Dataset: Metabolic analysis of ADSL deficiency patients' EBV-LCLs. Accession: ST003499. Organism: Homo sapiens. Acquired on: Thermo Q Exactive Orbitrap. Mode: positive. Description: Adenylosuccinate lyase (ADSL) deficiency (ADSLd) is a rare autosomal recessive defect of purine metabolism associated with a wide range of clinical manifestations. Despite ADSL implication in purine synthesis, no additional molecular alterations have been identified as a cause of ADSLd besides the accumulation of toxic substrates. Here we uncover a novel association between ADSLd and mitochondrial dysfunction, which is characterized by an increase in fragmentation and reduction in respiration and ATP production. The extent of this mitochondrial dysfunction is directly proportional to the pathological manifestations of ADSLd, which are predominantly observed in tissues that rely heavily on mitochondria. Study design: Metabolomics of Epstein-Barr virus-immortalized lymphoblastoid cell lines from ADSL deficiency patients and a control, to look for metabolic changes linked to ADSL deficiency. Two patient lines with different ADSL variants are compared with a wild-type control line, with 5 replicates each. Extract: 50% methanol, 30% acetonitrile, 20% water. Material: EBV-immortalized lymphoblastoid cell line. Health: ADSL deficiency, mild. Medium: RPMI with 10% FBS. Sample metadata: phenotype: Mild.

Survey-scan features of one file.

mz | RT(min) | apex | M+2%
159.076 | 8.57 | 2.5e5 | -
320.243 | 8.57 | 1.4e5 | -
221.138 | 8.57 | 8.6e4 | -
126.055 | 8.59 | 4.1e5 | -
235.913 | 8.59 | 3.8e5 | -
98.984 | 8.59 | 3.5e5 | -
234.134 | 8.59 | 3.4e5 | -
140.011 | 8.59 | 2.8e5 | -
344.091 | 8.59 | 1.7e5 | -
139.050 | 8.59 | 1.7e5 | -
151.032 | 8.59 | 1.6e5 | -
213.123 | 8.59 | 1.5e5 | -
239.089 | 8.59 | 1.3e5 | -
103.087 | 8.59 | 1.3e5 | -
242.158 | 8.59 | 1.2e5 | -
140.071 | 8.59 | 1.1e5 | -
179.107 | 8.59 | 1.0e5 | -
283.175 | 8.59 | 8.9e4 | -
218.110 | 8.59 | 8.6e4 | -
96.044 | 8.59 | 7.9e4 | -
194.118 | 8.61 | 3.7e5 | -
206.114 | 8.61 | 2.2e5 | -
276.196 | 8.61 | 2.2e5 | -
256.059 | 8.61 | 1.6e5 | -
296.918 | 8.61 | 1.1e5 | -
137.984 | 8.61 | 8.5e4 | -
169.134 | 8.61 | 8.4e4 | -
101.073 | 8.63 | 1.7e5 | -
177.055 | 8.63 | 1.2e5 | -
212.063 | 8.63 | 1.2e5 | -
212.124 | 8.63 | 8.6e4 | -
244.079 | 8.65 | 8.5e4 | -
234.918 | 8.67 | 3.5e5 | -
117.066 | 8.67 | 1.5e5 | -
185.056 | 8.67 | 1.1e5 | -
90.055 | 8.70 | 1.9e5 | -
224.186 | 8.70 | 9.8e4 | -
179.128 | 8.70 | 9.5e4 | -
259.092 | 8.70 | 8.8e4 | -
101.074 | 8.70 | 8.7e4 | -
